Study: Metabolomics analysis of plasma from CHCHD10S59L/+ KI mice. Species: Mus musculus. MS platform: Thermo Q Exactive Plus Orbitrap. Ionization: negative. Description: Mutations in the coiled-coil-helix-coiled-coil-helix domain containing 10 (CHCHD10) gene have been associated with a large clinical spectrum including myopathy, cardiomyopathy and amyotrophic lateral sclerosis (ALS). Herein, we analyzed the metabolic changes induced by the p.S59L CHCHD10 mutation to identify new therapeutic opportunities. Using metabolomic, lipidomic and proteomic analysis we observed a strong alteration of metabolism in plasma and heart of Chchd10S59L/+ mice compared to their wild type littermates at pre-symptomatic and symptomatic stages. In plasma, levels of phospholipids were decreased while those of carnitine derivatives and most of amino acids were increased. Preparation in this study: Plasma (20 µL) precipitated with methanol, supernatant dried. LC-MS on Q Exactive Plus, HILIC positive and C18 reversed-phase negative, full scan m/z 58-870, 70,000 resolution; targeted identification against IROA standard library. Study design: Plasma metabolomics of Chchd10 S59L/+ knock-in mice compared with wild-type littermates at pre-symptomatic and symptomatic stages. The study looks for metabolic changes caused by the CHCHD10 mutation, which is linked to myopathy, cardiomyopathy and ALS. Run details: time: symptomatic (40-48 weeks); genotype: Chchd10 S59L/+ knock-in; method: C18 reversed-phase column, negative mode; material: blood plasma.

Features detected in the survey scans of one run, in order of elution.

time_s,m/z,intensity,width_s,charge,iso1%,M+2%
155,247.839,2.3e5,31,-,-,-
155,260.024,1.8e5,6,-,-,-
155,99.924,5.0e5,1,-,-,-
155,98.963,3.3e5,37,-,-,-
155,97.958,2.9e5,44,-,-,-
155,61.987,2.8e5,11,-,-,-
155,164.947,1.8e5,27,-,-,-
156,99.924,4.9e5,1,-,-,-
157,99.924,4.8e5,1,-,-,-
158,213.888,4.3e5,66,-,-,-
159,99.924,4.8e5,3,-,-,-
159,226.918,1.7e5,43,-,-,-
163,180.912,1.8e5,44,-,-,-
164,239.903,4.5e5,400,-,-,-
164,118.926,3.3e5,9,-,-,-
165,115.039,1.9e5,21,-,-,-
167,99.925,4.6e5,10,-,-,-
167,103.039,5.8e5,4,-,-,-
168,162.893,2.2e5,191,-,-,-
168,61.987,2.7e5,6,-,-,-
168,118.926,2.9e5,3,-,-,-
170,119.034,3.6e5,1,-,-,-
170,147.065,1.9e5,3,-,-,-
172,129.018,2.7e5,13,1,11,-
172,180.033,1.6e5,7,-,-,-
172,103.039,4.9e5,9,-,-,-
172,119.034,4.1e5,3,-,-,-
172,173.008,4.1e5,9,-,-,-
176,188.002,2.5e5,7,-,-,-
176,118.926,3.0e5,7,-,-,-
177,131.034,1.0e6,6,1,5,-
180,103.039,3.6e5,2,-,-,-
180,118.926,2.9e5,3,-,-,-
182,103.039,4.0e5,50,-,-,-
183,119.034,4.4e5,11,-,-,-
183,118.926,3.0e5,4,-,-,-
184,267.074,2.0e5,6,-,-,-
185,118.926,2.8e5,4,-,-,-
187,90.932,2.3e5,104,-,-,-
193,61.987,2.4e5,18,-,-,-
193,118.926,2.9e5,6,-,-,-
200,118.926,2.7e5,3,-,-,-
201,147.044,2.0e5,2,-,-,-
202,118.926,2.5e5,4,-,-,-
202,99.925,5.8e5,34,-,-,-
203,324.914,2.7e5,5,1,15,-
203,294.030,2.7e5,5,1,19,-
203,312.003,1.7e5,6,-,-,-
203,232.059,5.4e5,5,1,11,-
203,147.044,2.7e5,4,-,-,-
203,355.000,2.4e5,6,1,15,-
203,248.033,2.1e5,5,-,-,-
203,308.995,1.1e6,6,-,-,-
203,428.068,3.5e5,4,1,32,-
203,299.936,2.9e5,4,1,13,59
203,297.939,2.4e5,4,-,-,-
203,318.010,2.2e5,6,-,-,-
203,298.966,1.8e5,5,-,-,-
203,326.911,2.8e5,4,1,11,33
203,474.074,2.4e5,4,1,27,-
203,117.918,1.7e5,47,-,-,-
204,288.937,2.0e5,4,-,-,-
204,370.128,1.7e5,6,1,17,-
205,113.925,2.4e5,5,-,-,-
206,147.065,2.0e5,4,-,-,-
207,99.925,5.0e5,2,-,-,-
209,99.925,4.7e5,8,-,-,-
209,118.926,2.6e5,5,-,-,-
212,118.926,2.8e5,10,-,-,-
218,99.925,4.4e5,5,-,-,-
220,118.926,2.6e5,5,-,-,-
225,118.926,2.4e5,1,-,-,-
229,198.936,9.1e5,293,-,-,-
229,118.926,2.7e5,4,-,-,-
229,61.987,2.5e5,34,-,-,-
229,245.114,2.2e5,5,-,-,-
229,257.914,1.6e5,113,-,-,-
230,118.926,2.7e5,2,-,-,-
230,113.925,1.8e5,30,-,-,-
231,118.926,2.6e5,3,-,-,-
233,285.910,2.3e5,198,-,-,-
233,170.941,1.9e5,170,-,-,-
235,142.050,2.0e5,16,-,-,-
236,117.055,3.0e5,4,1,8,-
238,118.926,2.6e5,5,-,-,-
240,118.926,2.2e5,1,-,-,-
242,118.926,2.8e5,6,-,-,-
245,111.019,1.8e5,66,-,-,-
248,61.987,2.3e5,10,-,-,-
251,118.926,2.5e5,6,-,-,-
253,146.960,1.7e5,98,-,-,-
253,118.926,2.5e5,2,-,-,-
257,235.072,2.0e5,5,-,-,-
261,118.926,2.5e5,9,-,-,-
264,118.926,2.4e5,5,-,-,-
268,288.990,2.2e5,6,-,-,-
269,74.023,2.2e5,6,-,-,-
269,117.018,2.0e5,6,-,-,-
269,212.054,2.9e5,6,1,9,-
270,308.099,2.0e5,392,-,-,-
270,113.925,1.9e5,25,-,-,-
270,118.926,2.3e5,3,-,-,-
272,99.925,4.7e5,39,-,-,-
273,283.069,5.3e5,3,1,12,-
273,118.926,2.5e5,3,-,-,-
274,217.865,5.2e5,160,-,-,-
275,113.925,2.0e5,5,-,-,-
275,219.845,1.8e5,112,-,-,-
276,215.868,7.6e5,162,-,-,-
277,117.018,2.3e5,8,-,-,-
278,118.926,2.7e5,10,-,-,-
278,113.925,2.0e5,5,-,-,-
280,117.018,2.4e5,5,-,-,-
281,233.931,3.2e5,381,-,-,-
281,113.925,2.0e5,3,-,-,-
284,90.932,2.1e5,32,-,-,-
285,118.926,2.6e5,3,-,-,-
287,61.987,3.0e5,51,-,-,-
287,118.926,2.7e5,1,-,-,-
288,113.925,2.4e5,6,-,-,-
289,118.926,2.4e5,2,-,-,-
291,99.925,5.4e5,19,-,-,-
292,118.926,2.6e5,2,-,-,-
292,261.979,1.7e5,5,1,13,-
292,117.055,6.1e5,4,1,7,-
293,159.065,2.2e5,7,-,-,-
294,235.082,1.9e5,4,1,11,-
295,309.110,4.6e5,3,1,17,-
295,118.926,2.7e5,4,-,-,-
296,90.932,2.3e5,229,-,-,-
298,118.926,2.5e5,2,-,-,-
300,113.925,2.7e5,14,-,-,-
301,236.093,5.0e5,5,-,-,-
301,164.071,7.3e5,5,1,9,-
301,394.112,1.9e5,5,1,19,-
302,118.926,2.5e5,4,-,-,-
303,119.034,4.6e5,135,-,-,-
304,117.055,3.1e5,5,-,-,-
304,118.926,2.9e5,3,-,-,-
304,387.115,2.6e5,1,-,-,-
304,132.867,2.4e5,78,-,-,-
307,340.104,1.9e5,3,-,-,-
307,313.057,2.7e5,4,1,15,-
309,386.006,1.7e5,3,1,15,-
309,277.060,3.3e5,3,1,9,32
309,365.948,2.3e5,3,-,-,-
311,118.926,2.6e5,5,-,-,-
312,118.926,2.7e5,2,-,-,-
314,113.925,2.9e5,11,-,-,-
316,187.061,3.9e5,4,1,11,-
316,61.987,2.8e5,16,-,-,-
317,407.173,7.6e5,2,1,24,-
317,429.155,5.0e5,2,1,29,-
317,116.049,4.7e5,3,-,-,-
317,552.096,3.6e5,2,1,32,-
317,338.947,3.3e5,2,1,15,67
317,357.021,1.9e5,4,1,20,-
317,506.090,1.7e5,2,1,40,-
317,394.011,6.1e5,4,-,-,-
317,333.041,5.3e5,4,-,-,-
317,287.044,4.1e5,4,1,13,8
317,113.925,3.7e5,15,-,-,-
317,261.042,3.0e5,3,-,-,-
317,118.926,2.9e5,3,-,-,-
317,336.950,2.5e5,3,1,10,-
317,351.014,2.1e5,4,1,24,45
317,339.058,2.0e5,4,1,15,-
317,146.053,1.9e5,20,-,-,-
317,117.018,2.7e5,57,-,-,-
317,337.977,1.7e5,4,1,18,33
317,117.918,2.0e5,24,-,-,-
318,249.063,3.5e5,3,1,18,-
318,61.987,2.9e5,5,-,-,-
319,96.968,3.6e5,5,-,-,-
319,117.918,1.9e5,6,-,-,-
320,96.968,3.7e5,3,-,-,-
320,100.003,4.0e5,3,-,-,-
320,118.926,2.9e5,3,-,-,-
321,262.034,3.4e5,3,-,-,-
321,204.981,3.6e5,5,1,8,-
323,61.987,2.8e5,5,-,-,-
324,301.057,3.4e5,3,1,15,-
324,197.808,2.2e5,39,-,-,-
324,195.810,2.0e5,32,-,-,-
325,118.926,2.7e5,4,-,-,-
326,261.979,2.5e5,11,-,-,-
326,118.058,2.5e5,3,-,-,-
326,185.042,2.1e5,8,-,-,-
327,96.968,3.7e5,9,-,-,-
328,160.841,1.8e5,102,-,-,-
329,118.926,2.9e5,4,-,-,-
329,132.867,2.6e5,9,-,-,-
330,118.926,3.0e5,2,-,-,-
332,157.862,3.6e5,145,-,-,-
333,118.926,2.6e5,2,-,-,-
333,219.845,1.6e5,103,-,-,-
333,367.199,2.0e5,3,1,19,-
334,207.836,6.1e5,125,-,-,-
334,118.926,2.5e5,2,-,-,-
334,253.120,1.8e5,3,1,12,-
